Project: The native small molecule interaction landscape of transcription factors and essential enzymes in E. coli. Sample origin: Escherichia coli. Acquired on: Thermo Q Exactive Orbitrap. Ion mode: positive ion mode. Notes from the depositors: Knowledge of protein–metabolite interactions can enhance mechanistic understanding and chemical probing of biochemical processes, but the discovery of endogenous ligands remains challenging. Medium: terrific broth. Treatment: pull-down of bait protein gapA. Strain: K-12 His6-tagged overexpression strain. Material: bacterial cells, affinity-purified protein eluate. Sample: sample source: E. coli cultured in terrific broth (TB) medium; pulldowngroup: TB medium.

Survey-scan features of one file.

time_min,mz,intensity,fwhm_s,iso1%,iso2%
1.24,199.216,2.7e5,27,-,-
1.24,290.852,2.4e5,25,-,-
1.24,128.915,2.3e5,15,-,-
1.24,290.883,2.1e5,20,-,-
1.24,178.158,2.0e5,9,-,-
1.24,542.981,1.3e5,8,-,-
1.24,239.125,8.8e4,8,-,-
1.26,170.177,2.5e5,13,-,-
1.26,330.845,2.4e5,9,-,-
1.26,122.096,1.1e5,12,-,-
1.27,224.881,2.4e5,41,-,-
1.27,239.088,1.3e5,13,-,-
1.27,304.026,9.4e4,23,-,-
1.27,416.876,8.7e4,9,-,-
1.35,184.888,3.1e5,43,-,-
1.37,118.158,2.5e5,18,-,-
1.43,181.100,2.1e5,30,-,-
1.47,162.906,1.1e5,38,-,-
1.47,371.046,8.6e4,29,-,-
1.49,469.147,1.4e5,17,-,-
1.49,392.050,1.3e5,24,-,-
1.49,222.086,1.1e5,24,-,-
1.51,301.224,2.8e5,128,-,-
1.51,403.175,1.8e5,18,-,-
1.51,363.183,9.8e4,20,-,-
1.53,224.086,9.0e4,23,-,-
1.55,257.219,7.6e5,18,16,-
1.55,297.212,2.4e5,17,-,-
1.55,265.135,1.3e5,28,-,-
1.57,164.127,2.0e5,41,-,-
1.57,241.231,1.5e5,10,-,-
1.62,118.157,2.3e5,19,-,-
1.62,141.102,9.1e4,34,-,-
1.76,186.221,8.3e4,33,-,-
1.95,462.819,9.5e4,22,-,-
1.99,290.883,5.3e5,23,-,-
1.99,356.855,2.6e5,23,-,-
1.99,396.847,1.8e5,23,-,-
1.99,334.873,1.5e5,23,-,-
1.99,302.034,1.4e5,38,-,-
1.99,118.087,1.2e5,14,-,-
1.99,418.855,8.4e4,24,-,-
2.02,144.927,2.5e6,27,-,-
2.02,250.891,6.5e5,24,-,-
2.02,184.919,4.9e5,22,-,-
2.06,146.925,2.1e5,28,-,-
2.06,202.083,1.0e5,37,-,-
2.06,241.231,9.1e4,13,-,-
2.08,203.247,3.3e5,173,-,-
2.08,265.362,1.5e5,32,-,-
2.12,160.901,2.1e5,28,-,-
2.12,118.088,1.5e5,36,-,-
2.12,266.865,9.3e4,23,-,-
2.14,224.912,8.5e4,22,-,-
2.16,156.078,2.2e5,87,-,-
2.23,265.130,1.2e5,35,-,-
2.25,155.154,1.5e5,45,-,-
2.27,196.070,1.3e5,33,-,-
2.29,126.127,9.3e4,82,-,-
2.40,302.100,2.8e5,68,-,-
2.40,364.189,8.7e4,50,-,-
2.44,362.194,1.5e5,73,-,-
2.51,492.403,2.0e5,63,-,-
2.51,217.048,1.2e5,58,-,-
2.51,203.243,1.1e5,15,-,-
2.51,216.050,9.4e4,26,-,-
2.53,323.163,1.3e5,67,-,-
2.55,115.964,8.6e4,91,-,-
2.61,321.167,2.8e5,67,20,-
2.63,265.365,1.2e5,40,-,-
2.66,304.096,1.3e5,63,-,-
2.66,265.130,1.3e5,21,-,-
2.70,218.082,2.8e5,73,-,-
2.70,177.055,2.1e5,62,-,-
2.74,118.156,1.6e5,17,-,-
2.78,709.150,1.3e5,281,-,-
2.81,265.248,1.6e8,417,15,1
2.87,265.361,1.4e5,55,-,-
2.87,293.172,8.4e4,64,-,-
2.89,157.988,1.4e5,113,-,-
2.91,118.088,1.6e5,31,-,-
2.96,199.073,1.1e5,76,-,-
2.98,116.962,1.0e5,22,-,-
3.06,156.990,1.3e5,114,-,-
3.08,118.157,2.1e5,24,-,-
3.08,235.335,1.1e5,19,-,-
3.17,164.127,2.3e5,140,-,-
3.23,141.102,1.5e5,31,-,-
3.25,183.185,9.6e4,54,-,-
3.34,265.366,1.3e5,27,-,-
3.36,118.089,1.8e5,38,-,-
3.42,150.127,2.7e5,81,-,-
3.53,118.157,1.8e5,28,-,-
3.66,118.157,1.8e5,26,-,-
3.77,199.216,4.0e5,47,18,-
3.77,170.177,1.9e5,38,-,-
3.81,265.134,1.4e5,29,-,-
3.87,118.088,2.0e5,27,-,-
4.02,265.130,1.1e5,28,-,-
4.13,265.362,1.4e5,51,-,-
4.15,118.157,2.3e5,6,-,-
4.26,118.158,1.6e5,9,-,-
4.36,235.333,1.1e5,38,-,-
4.38,178.158,1.8e5,27,-,-
4.41,203.242,1.2e5,28,-,-
4.49,118.156,2.3e5,27,-,-
4.56,235.143,1.1e5,13,-,-
4.60,164.127,2.1e5,47,-,-
4.60,265.366,1.0e5,6,-,-
4.68,118.087,1.7e5,6,-,-
4.70,369.313,1.5e5,8,-,-
4.73,118.156,2.5e5,15,-,-
4.73,164.143,1.2e5,34,-,-
4.75,469.147,1.5e5,113,-,-
4.81,131.154,2.8e5,304,-,-
4.87,118.157,2.8e5,14,-,-
4.87,118.089,1.5e5,8,-,-
4.87,265.362,1.4e5,20,-,-
4.92,403.176,2.9e5,90,-,-
4.92,265.136,1.2e5,9,-,-
4.94,298.215,1.2e5,27,-,-
5.00,118.088,2.4e5,23,-,-
5.07,235.140,1.3e5,52,-,-
5.07,203.243,9.1e4,19,-,-
5.24,265.132,1.4e5,87,-,-
5.28,183.149,1.1e5,14,-,-
5.28,300.264,9.0e4,17,-,-
5.30,118.157,2.6e5,11,-,-
5.32,268.256,1.9e5,335,-,-
5.36,536.234,1.0e5,19,-,-
5.38,265.359,1.0e5,14,-,-
5.43,235.139,1.1e5,11,-,-
5.45,116.143,5.6e6,10,8,-
5.47,118.156,2.8e5,25,-,-
5.47,265.363,1.4e5,32,-,-
5.51,118.089,1.9e5,9,-,-
5.51,279.263,1.5e5,13,-,-
5.53,203.247,3.5e5,29,-,-
5.57,383.329,1.7e5,6,-,-
5.60,392.024,8.6e4,41,-,-
5.62,118.088,2.8e5,37,-,-
5.64,363.183,3.0e5,55,-,-
5.64,246.068,2.4e5,47,-,-
5.66,146.153,1.1e5,14,-,-
5.66,267.246,9.4e4,9,-,-
5.68,141.107,2.9e5,48,-,-
5.70,124.109,3.5e5,25,-,-
5.70,286.060,2.6e5,39,-,-
5.72,403.176,2.9e5,47,-,-
5.72,168.945,1.3e5,24,-,-
5.72,234.917,1.1e5,41,-,-
5.72,326.053,9.1e4,34,-,-
5.74,128.953,9.9e5,28,-,-
5.76,180.096,5.7e5,51,-,-
5.76,118.090,2.0e5,10,-,-
5.76,265.136,9.4e4,14,-,-
5.79,186.109,2.7e5,45,-,-
5.79,164.127,2.1e5,43,-,-
5.81,274.909,1.0e5,37,-,-
5.81,208.938,8.4e4,33,-,-
5.83,469.147,1.4e5,34,-,-
5.83,203.242,1.2e5,15,-,-
5.85,178.158,3.5e5,27,17,-
5.91,235.139,1.5e5,18,-,-
5.93,297.211,7.6e5,61,-,-
5.93,118.088,3.2e5,20,-,-
5.93,480.298,1.3e5,48,-,-
6.04,342.197,8.9e4,42,-,-
6.08,265.365,1.2e5,23,-,-
6.13,192.174,9.9e4,13,-,-
6.21,386.373,1.3e5,6,-,-
6.27,397.345,1.5e5,10,-,-
6.29,203.242,1.1e5,48,-,-
6.34,265.363,1.3e5,28,-,-
6.40,209.201,1.3e5,25,-,-
6.44,120.138,9.3e4,122,-,-
6.46,235.139,1.6e5,20,-,-
6.55,425.376,1.6e5,14,-,-
6.55,218.189,8.7e4,32,-,-
6.57,366.149,2.7e5,45,-,-
6.57,468.331,1.5e5,76,-,-
6.57,324.169,9.1e4,25,-,-
6.59,367.148,4.6e5,75,-,-
6.59,365.147,3.4e5,56,-,-
6.59,403.109,1.1e5,51,-,-
6.61,458.338,1.3e5,11,-,-
6.63,164.127,2.2e5,80,-,-
6.65,363.183,9.3e4,25,-,-
6.65,483.382,8.4e4,10,-,-
6.69,235.334,2.7e5,50,-,-
6.69,397.137,1.2e5,75,-,-
6.69,258.216,1.0e5,56,-,-
6.71,321.183,1.9e6,97,-,-
6.71,364.148,3.2e5,65,-,-
6.71,235.143,2.9e5,17,-,-
6.75,441.371,6.7e5,5,-,-
6.75,1067.353,1.6e5,400,-,-
6.77,425.376,3.0e6,5,23,-
6.77,534.354,1.9e5,6,-,-
6.77,265.361,1.3e5,21,-,-
